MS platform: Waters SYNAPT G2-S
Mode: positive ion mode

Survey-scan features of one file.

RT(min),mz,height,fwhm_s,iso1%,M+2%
12.53,180.638,4.5e2,6,-,-
12.55,115.684,8.5e2,7,-,-
12.55,180.448,5.9e2,8,-,-
12.55,182.057,5.2e2,5,-,-
12.57,114.132,1.0e3,4,-,-
12.57,115.732,8.6e2,7,-,-
12.57,114.194,6.2e2,8,-,-
12.57,115.702,6.0e2,15,-,-
12.57,182.758,5.6e2,13,-,-
12.57,182.841,4.5e2,9,-,-
12.58,180.556,5.8e2,9,-,-
12.60,115.749,5.9e2,31,-,-
12.60,182.032,4.7e2,9,-,-
12.62,182.178,5.3e2,16,-,-
12.62,116.474,5.2e2,7,-,-
12.63,115.780,7.6e2,11,-,-
12.63,115.317,5.7e2,12,-,-
12.63,182.025,5.2e2,9,-,-
12.63,180.357,4.4e2,13,-,-
12.63,180.572,4.3e2,8,-,-
12.66,114.118,1.0e3,9,-,-
12.66,115.790,9.5e2,14,-,-
12.66,180.532,7.6e2,12,-,-
12.66,182.203,7.5e2,10,-,-
12.66,114.038,7.3e2,16,-,-
12.66,115.354,5.7e2,11,-,-
12.66,115.484,4.6e2,7,-,-
12.66,116.606,4.4e2,8,-,-
12.68,115.312,5.5e2,16,-,-
12.68,182.773,5.5e2,9,-,-
12.68,115.646,5.4e2,13,-,-
12.68,182.062,5.0e2,10,-,-
12.68,182.071,4.6e2,10,-,-
12.68,114.139,4.3e2,7,-,-
12.70,115.873,8.0e2,10,-,-
12.70,115.291,7.7e2,7,-,-
12.70,114.166,7.6e2,20,-,-
12.70,115.379,6.3e2,15,-,-
12.70,115.449,5.3e2,9,-,-
12.70,182.207,5.0e2,16,-,-
12.70,182.877,4.6e2,8,-,-
12.70,114.189,4.5e2,5,-,-
12.71,115.738,1.2e3,10,-,-
12.71,182.124,7.6e2,7,-,-
12.71,113.985,7.1e2,8,-,-
12.71,180.507,6.6e2,24,-,-
12.71,115.422,6.2e2,7,-,-
12.71,115.331,5.6e2,19,-,-
12.71,113.951,5.1e2,18,-,-
12.73,182.116,8.3e2,12,-,-
12.73,114.049,7.2e2,29,-,-
12.73,180.473,6.9e2,30,-,-
12.73,114.211,6.7e2,15,-,-
12.73,182.644,6.4e2,9,-,-
12.73,182.834,6.1e2,11,-,-
12.73,180.526,5.9e2,12,-,-
12.73,180.610,5.7e2,19,-,-
12.73,180.458,5.6e2,7,-,-
12.73,182.636,5.1e2,15,-,-
12.73,283.799,4.6e2,9,-,-
12.73,115.270,4.6e2,11,-,-
12.75,114.029,1.1e3,12,-,-
12.75,182.614,6.6e2,10,-,-
12.75,182.785,6.2e2,6,-,-
12.75,180.483,6.1e2,11,-,-
12.75,115.863,5.5e2,15,-,-
12.75,309.164,5.4e2,36,-,-
12.75,115.438,4.5e2,10,-,-
12.77,182.141,9.2e2,5,-,-
12.77,114.171,8.1e2,15,-,-
12.77,115.321,7.2e2,13,-,-
12.77,182.674,6.8e2,25,-,-
12.77,115.623,5.3e2,7,-,-
12.77,115.986,4.9e2,9,-,-
12.77,115.610,4.9e2,12,-,-
12.78,115.695,8.9e2,14,-,-
12.78,115.800,7.5e2,19,-,-
12.78,182.724,6.2e2,33,-,-
12.78,182.711,6.2e2,8,-,-
12.78,114.112,6.0e2,14,-,-
12.78,182.629,5.9e2,8,-,-
12.78,182.817,4.8e2,14,-,-
12.78,115.885,4.8e2,23,-,-
12.80,115.770,8.7e2,17,-,-
12.80,114.043,8.2e2,18,-,-
12.80,114.085,5.4e2,18,-,-
12.80,182.101,4.9e2,19,-,-
12.80,182.937,4.5e2,12,-,-
12.82,114.123,9.7e2,13,-,-
12.82,114.056,9.3e2,14,-,-
12.82,115.642,6.6e2,20,-,-
12.82,115.895,6.1e2,16,-,-
12.82,180.396,5.3e2,17,-,-
12.82,182.807,5.1e2,7,-,-
12.82,182.740,4.3e2,8,-,-
12.83,113.972,8.2e2,10,-,-
12.83,180.409,7.1e2,14,-,-
12.83,182.200,6.1e2,13,-,-
12.83,115.274,6.0e2,5,-,-
12.83,180.480,6.0e2,14,-,-
